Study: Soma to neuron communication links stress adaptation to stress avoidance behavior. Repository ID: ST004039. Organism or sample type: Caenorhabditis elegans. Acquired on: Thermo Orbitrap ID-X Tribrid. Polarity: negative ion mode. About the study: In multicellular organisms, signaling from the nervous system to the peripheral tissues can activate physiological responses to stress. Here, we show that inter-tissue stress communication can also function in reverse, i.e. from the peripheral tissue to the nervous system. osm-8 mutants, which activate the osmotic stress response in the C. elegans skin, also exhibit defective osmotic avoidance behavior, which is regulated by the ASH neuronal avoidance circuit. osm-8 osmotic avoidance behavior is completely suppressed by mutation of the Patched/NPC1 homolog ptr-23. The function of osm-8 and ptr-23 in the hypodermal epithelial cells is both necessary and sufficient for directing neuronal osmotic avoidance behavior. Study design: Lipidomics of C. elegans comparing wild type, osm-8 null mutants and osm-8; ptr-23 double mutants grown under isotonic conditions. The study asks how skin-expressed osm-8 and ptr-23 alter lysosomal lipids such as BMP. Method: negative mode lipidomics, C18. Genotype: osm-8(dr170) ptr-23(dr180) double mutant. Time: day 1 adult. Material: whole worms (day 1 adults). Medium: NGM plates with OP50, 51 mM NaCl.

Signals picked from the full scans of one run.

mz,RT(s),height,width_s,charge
995.6640,958,5.0e4,6,-
507.3539,958,4.9e4,14,-
910.6537,958,4.8e4,9,-
345.1187,958,4.6e4,18,-
777.5854,960,3.1e5,8,1
389.1450,960,4.2e4,53,-
371.1344,960,4.2e4,38,-
876.6759,961,8.7e4,8,-
893.6953,963,3.6e5,8,1
577.3228,963,4.7e4,33,-
680.5832,964,2.7e5,8,-
305.1241,964,5.9e4,240,-
499.2909,964,5.4e4,154,-
300.1532,964,5.1e4,44,-
415.1607,964,5.0e4,23,-
563.3073,964,4.8e4,8,-
327.1084,964,4.3e4,49,-
830.6272,966,2.9e5,9,1
944.6119,966,2.7e5,6,-
898.6215,966,2.1e5,5,-
798.5625,966,1.9e5,12,1
272.1220,966,7.0e4,107,-
466.3100,966,6.8e4,41,-
481.2288,966,6.5e4,56,-
561.2913,966,6.1e4,37,-
509.2601,966,5.7e4,79,-
391.2334,966,5.4e4,70,-
415.3063,966,5.3e4,11,-
563.2708,966,5.1e4,43,-
529.3013,966,5.0e4,12,-
459.2960,966,4.7e4,32,-
499.3272,966,4.3e4,24,-
479.2494,966,4.2e4,26,-
834.6216,968,1.7e5,9,1
489.2699,968,1.7e5,81,-
922.6526,968,1.5e5,8,-
625.5228,968,1.3e5,6,-
814.5951,968,1.1e5,8,-
547.3121,968,8.1e4,41,-
505.2288,968,7.1e4,35,-
864.6436,968,6.7e4,8,-
387.2749,968,6.0e4,41,-
591.3019,968,5.8e4,26,-
573.3277,968,5.6e4,20,-
491.2130,968,5.5e4,38,-
577.2862,968,5.3e4,35,-
513.2701,968,5.0e4,14,-
290.1326,968,5.0e4,32,-
813.6451,969,2.4e5,8,1
585.3283,969,1.3e5,8,-
469.3532,969,5.3e4,47,-
573.2914,969,4.6e4,11,-
477.1973,969,4.5e4,15,-
796.5465,971,2.9e5,8,1
639.5201,971,2.2e5,9,1
537.4887,971,2.0e5,6,-
943.6711,971,2.0e5,9,1
727.5520,971,1.9e5,9,-
836.5768,971,1.4e5,6,-
844.6075,971,1.2e5,11,-
453.2338,971,5.4e4,81,-
654.4944,972,6.0e4,11,-
782.5695,974,2.9e5,6,1
763.5510,974,2.0e5,6,-
677.4912,974,1.7e5,6,-
811.5941,974,1.5e5,6,-
687.5200,974,1.1e5,6,-
898.6528,974,9.7e4,9,1
434.2110,974,5.6e4,20,-
353.3057,974,5.4e4,21,-
852.5726,975,1.9e5,9,1
822.5628,975,1.4e5,15,1
349.1865,975,6.1e4,81,-
421.2440,975,5.0e4,29,-
393.1761,975,4.2e4,12,-
816.6557,977,1.9e5,6,1
949.6849,977,8.4e4,6,-
766.5752,978,1.6e5,11,1
975.6980,978,1.6e5,8,1
768.5909,978,8.0e4,6,-
371.1343,978,4.6e4,26,-
297.0978,980,5.0e4,23,-
289.0305,980,4.7e4,6,-
314.0098,980,4.6e4,20,-
704.5558,981,3.5e5,17,1
1486.1582,981,3.2e5,6,1
491.4078,981,2.2e5,8,-
842.6268,981,1.4e5,6,-
645.5577,981,1.1e5,9,-
805.5700,981,9.5e4,8,-
906.5801,981,7.5e4,11,-
389.2906,981,7.1e4,183,-
437.2025,981,4.5e4,17,-
301.0927,981,4.5e4,15,-
1460.1425,983,2.9e5,6,1
808.5848,983,2.8e5,9,1
695.5824,983,1.5e5,8,-
431.2647,983,6.6e4,62,-
358.1949,983,6.5e4,24,-
854.6275,983,4.5e4,8,-
759.6010,984,2.4e5,8,-
1434.1272,984,2.1e5,5,-
942.6397,984,1.0e5,8,-
559.3486,984,5.1e4,9,-
543.2807,984,4.5e4,40,-
700.6091,986,1.6e5,6,-
845.6741,986,1.4e5,6,-
880.5646,986,8.0e4,8,-
563.3070,986,4.2e4,17,-
727.6088,987,3.6e5,8,-
689.5355,987,1.8e5,14,1
585.5097,987,1.6e5,6,-
981.7107,987,1.3e5,6,-
337.2360,989,6.5e4,20,-
393.2127,989,6.2e4,76,-
828.6558,990,2.8e5,6,-
784.5848,990,6.6e4,9,-
345.1188,990,4.5e4,11,-
641.5472,992,2.2e5,6,-
760.5761,992,2.1e5,8,-
421.2076,992,1.3e5,318,-
1472.1418,992,1.2e5,8,1
270.2519,992,7.2e4,41,-
595.5420,992,6.8e4,61,-
573.2913,992,6.5e4,36,-
513.2703,992,5.7e4,18,-
281.1756,992,5.0e4,6,-
427.2698,992,4.6e4,38,-
313.0783,993,3.7e5,6,-
754.6185,993,3.1e5,8,1
654.5679,993,2.9e5,5,-
1480.1078,993,2.6e5,9,1
750.5858,993,2.2e5,8,-
728.5049,993,1.8e5,6,-
768.6345,993,1.7e5,9,-
852.6559,993,1.5e5,6,-
297.0470,993,1.4e5,6,-
1488.1371,993,1.4e5,6,1
742.6189,993,1.2e5,6,-
391.1607,993,1.1e5,20,-
441.2854,993,8.2e4,11,-
462.2424,993,6.9e4,152,-
339.2538,993,6.8e4,79,-
435.2596,993,6.1e4,41,-
573.3278,993,5.9e4,30,-
529.3016,993,5.4e4,50,-
471.2960,993,5.3e4,26,-
457.3168,993,5.0e4,12,-
309.2797,993,4.9e4,11,-
791.5544,995,2.3e5,12,1
702.5428,995,2.3e5,8,-
700.5714,995,1.3e5,11,-
886.5475,995,8.7e4,8,-
299.2590,995,7.7e4,55,-
448.2267,995,7.1e4,47,-
353.1602,995,6.7e4,30,-
316.1482,995,6.5e4,59,-
359.2436,995,6.2e4,30,-
295.1185,996,1.1e5,12,-
415.2698,996,6.9e4,204,-
445.2803,996,6.6e4,38,-
360.1742,996,6.5e4,650,-
459.2960,996,5.9e4,41,-
776.4167,998,2.6e5,6,-
892.5645,998,1.3e5,11,1
455.3375,998,7.9e4,78,-
551.2707,998,7.6e4,29,-
330.1637,998,7.0e4,32,-
905.5194,998,6.9e4,9,-
383.2072,998,6.3e4,55,-
521.2601,998,6.1e4,81,-
367.1758,998,5.4e4,11,-
388.2054,998,5.1e4,40,-
499.3271,998,4.4e4,17,-
677.5367,999,1.0e5,6,-
531.3173,999,8.4e4,24,-
535.3121,999,7.1e4,15,-
256.1997,999,5.4e4,6,-
814.6404,1001,2.3e5,6,-
790.5479,1001,2.0e5,6,-
800.6614,1001,1.7e5,6,-
927.6770,1001,1.5e5,6,-
844.6538,1001,1.3e5,6,-
365.2669,1001,9.4e4,8,-
289.9982,1001,6.9e4,32,-
808.5853,1002,2.2e5,6,1
639.5203,1002,1.8e5,11,1
743.6397,1002,1.2e5,6,-
463.2546,1002,5.5e4,70,-
437.2388,1002,4.8e4,35,-
434.2110,1002,4.8e4,32,-
626.5474,1004,1.8e5,8,-
840.5729,1004,1.5e5,6,1
664.5883,1004,8.6e4,8,-
261.1342,1004,7.4e4,33,-
347.2072,1004,5.9e4,29,-
257.2396,1004,4.5e4,26,-
907.7111,1006,2.2e5,6,1
407.1920,1006,1.3e5,71,-
940.6690,1006,1.2e5,6,-
727.5726,1006,1.2e5,6,-
820.5337,1006,1.0e5,9,-
1373.1709,1006,8.7e4,9,-
411.3477,1006,6.9e4,24,-
421.2440,1006,6.7e4,26,-
545.2601,1006,6.5e4,134,-
423.3841,1006,5.8e4,32,-
499.2912,1006,5.2e4,12,-
411.2022,1006,5.0e4,18,-
416.2369,1006,5.0e4,24,-
429.2855,1006,5.0e4,11,-
551.3070,1006,4.6e4,12,-
455.3011,1006,4.6e4,27,-
405.2491,1006,4.6e4,21,-
345.1186,1006,4.2e4,26,-
474.2423,1006,4.2e4,12,-
704.5588,1007,3.6e5,9,1
834.6219,1007,2.4e5,6,-
1484.1405,1007,1.9e5,8,1
793.5705,1007,1.7e5,11,1
457.2441,1007,1.2e5,24,-
533.2966,1007,1.1e5,26,-
668.5103,1007,1.1e5,9,-
369.1915,1007,1.0e5,33,-
443.1919,1007,8.7e4,30,-
432.2318,1007,6.9e4,26,-
435.2596,1007,6.8e4,12,-
387.2748,1007,6.7e4,26,-
387.2384,1007,6.6e4,59,-
397.2956,1007,5.4e4,23,-
487.2182,1007,5.3e4,32,-
302.1690,1007,4.4e4,29,-
1490.1528,1009,1.8e5,6,1
608.5621,1009,1.7e5,6,-
671.5578,1009,1.5e5,6,-
395.1919,1009,8.7e4,248,-
399.2749,1009,8.2e4,32,-
515.2859,1009,7.6e4,29,-
280.2362,1009,6.1e4,64,-
267.1601,1009,5.7e4,29,-
907.5357,1009,5.6e4,8,-
321.1918,1009,5.0e4,23,-
358.1949,1009,4.6e4,24,-
323.1499,1009,4.4e4,14,-
874.6529,1010,2.7e5,11,1
848.6373,1010,1.8e5,8,1
703.5520,1010,1.5e5,9,-
295.2278,1010,7.0e4,56,-
413.2904,1010,7.0e4,26,-
591.3023,1010,6.4e4,33,-
507.2445,1010,5.9e4,44,-
411.3112,1010,5.9e4,26,-
589.3227,1010,5.7e4,17,-
499.2547,1010,5.6e4,53,-
305.1240,1010,5.3e4,32,-
258.1063,1010,5.0e4,24,-
559.3485,1010,4.7e4,11,-
577.2864,1010,4.6e4,15,-
473.2024,1010,4.6e4,27,-
376.1690,1010,4.5e4,17,-
465.2338,1012,7.7e4,192,-
309.1706,1012,7.6e4,32,-
254.2205,1012,5.0e4,14,-
459.1871,1012,4.7e4,32,-
369.2829,1012,4.6e4,20,-
416.2006,1012,4.3e4,26,-
420.2317,1012,4.3e4,20,-
957.6870,1013,3.0e5,9,1
796.5852,1013,2.2e5,6,1
878.6603,1013,9.2e4,11,-
894.5802,1013,8.1e4,17,1
353.2694,1013,7.5e4,33,-
441.2853,1013,5.0e4,20,-
401.2905,1013,4.6e4,9,-
851.6413,1013,4.3e4,6,-
743.6067,1015,3.4e5,8,1
866.5887,1015,1.2e5,6,-
782.6062,1015,9.8e4,6,-
441.2491,1015,4.5e4,29,-
481.2288,1015,4.4e4,18,-
972.6955,1016,3.2e5,8,1
893.6673,1016,3.1e5,5,-
866.6479,1016,2.2e5,6,1
746.5701,1016,1.9e5,6,1
813.6456,1016,1.6e5,5,-
882.6577,1016,1.2e5,6,1
339.2537,1016,5.2e4,23,-
453.2339,1018,5.9e4,30,-
346.1585,1018,4.9e4,21,-
441.3219,1018,4.5e4,14,-
822.6011,1019,2.5e5,8,1
798.5626,1019,1.2e5,6,-
583.5670,1021,2.8e5,6,-
838.5933,1021,2.7e5,8,1
655.5072,1021,8.6e4,9,-
507.3538,1021,5.6e4,29,-
300.1532,1021,5.5e4,23,-
535.3124,1021,4.7e4,9,-
429.2855,1021,4.2e4,8,-
757.6190,1022,2.3e5,5,-
798.6007,1022,7.8e4,6,-
995.7271,1022,7.7e4,6,-
656.5105,1022,6.8e4,9,-
314.0099,1022,5.3e4,18,-
305.0230,1024,6.8e4,9,-
682.5247,1025,9.5e4,14,-
311.1136,1025,4.9e4,6,-
299.0061,1025,4.5e4,11,-
768.5905,1027,1.0e5,6,-
741.5678,1027,8.3e4,9,-
337.2359,1027,6.1e4,17,-
272.1220,1027,5.2e4,30,-
317.9766,1027,4.8e4,14,-
854.5883,1028,2.9e5,6,-
708.6145,1028,2.0e5,12,-
685.5424,1030,3.6e5,11,-
812.6606,1030,3.6e5,8,-
954.6845,1030,1.9e5,6,-
884.6742,1030,9.6e4,12,-
810.6007,1031,3.5e5,8,1
710.5931,1031,2.4e5,6,-
900.6686,1031,2.0e5,8,1
752.5492,1031,1.8e5,8,-
847.6893,1031,1.7e5,6,-
443.2472,1031,1.2e5,6,-
462.2424,1031,5.2e4,50,-
709.6345,1033,3.3e5,6,-
698.5929,1033,3.2e5,8,-
699.5969,1033,2.6e5,8,-
796.6293,1033,2.5e5,12,1
714.5880,1033,2.5e5,8,-
740.6041,1033,2.4e5,6,-
906.8484,1033,2.2e5,8,1
706.6104,1033,2.2e5,6,-
878.8166,1033,2.2e5,8,-
711.5890,1033,2.1e5,8,-
780.5653,1033,2.1e5,6,-
752.6034,1033,2.1e5,5,-
712.6089,1033,1.7e5,8,1
1467.1957,1033,1.3e5,6,-
696.5776,1033,1.3e5,6,-
838.6765,1033,1.2e5,8,-
810.6457,1033,1.0e5,6,-
854.6716,1033,9.9e4,6,-
283.2567,1033,7.5e4,9,-
313.0784,1034,2.7e5,5,-
309.2798,1034,9.1e4,12,-
416.0215,1034,6.6e4,30,-
717.5675,1036,3.6e5,9,-
730.5472,1036,1.8e5,15,-
827.5335,1036,5.6e4,11,-
822.6002,1038,2.1e5,5,-
740.6460,1038,1.6e5,9,-
877.7001,1038,1.2e5,6,-
563.3073,1038,4.9e4,11,-
814.5861,1039,3.2e5,6,1
776.6395,1039,2.0e5,6,-
941.6918,1039,2.0e5,6,1
880.6884,1039,7.1e4,9,-
355.2850,1039,6.9e4,98,-
768.5921,1041,2.6e5,8,1
817.6551,1041,1.3e5,9,-
709.6174,1041,1.0e5,6,-
431.1921,1041,9.4e4,174,-
285.0980,1041,8.7e4,172,-
359.1345,1041,6.6e4,84,-
369.2643,1041,6.6e4,29,-
375.2385,1041,6.1e4,69,-
272.1220,1041,5.9e4,181,-
441.2492,1041,5.4e4,43,-
425.3269,1041,5.3e4,55,-
261.1707,1041,4.2e4,24,-
972.6434,1042,1.1e5,6,-
417.1763,1042,9.2e4,81,-
429.1764,1042,8.9e4,12,-
373.1501,1042,8.6e4,148,-
465.2339,1042,8.5e4,18,-
855.5958,1042,8.1e4,8,-
383.2801,1042,7.7e4,47,-
261.1342,1042,7.5e4,207,-
333.1917,1042,7.4e4,110,-
427.1971,1042,7.0e4,82,-
501.3067,1042,6.8e4,29,-
545.2602,1042,6.4e4,12,-
297.1707,1042,6.3e4,47,-
547.2759,1042,6.3e4,59,-
507.2445,1042,5.5e4,96,-
399.2749,1042,5.3e4,53,-
343.2487,1042,5.1e4,55,-
595.5417,1042,5.0e4,12,-
471.2961,1042,4.8e4,23,-
441.3218,1042,4.7e4,24,-
591.3386,1042,4.6e4,12,-
349.1864,1042,4.5e4,24,-
385.2956,1042,4.3e4,9,-
455.3012,1042,4.2e4,15,-
680.5828,1044,3.4e5,6,1
826.5936,1044,3.1e5,11,-
934.6975,1044,2.3e5,6,1
1000.7355,1044,1.2e5,8,1
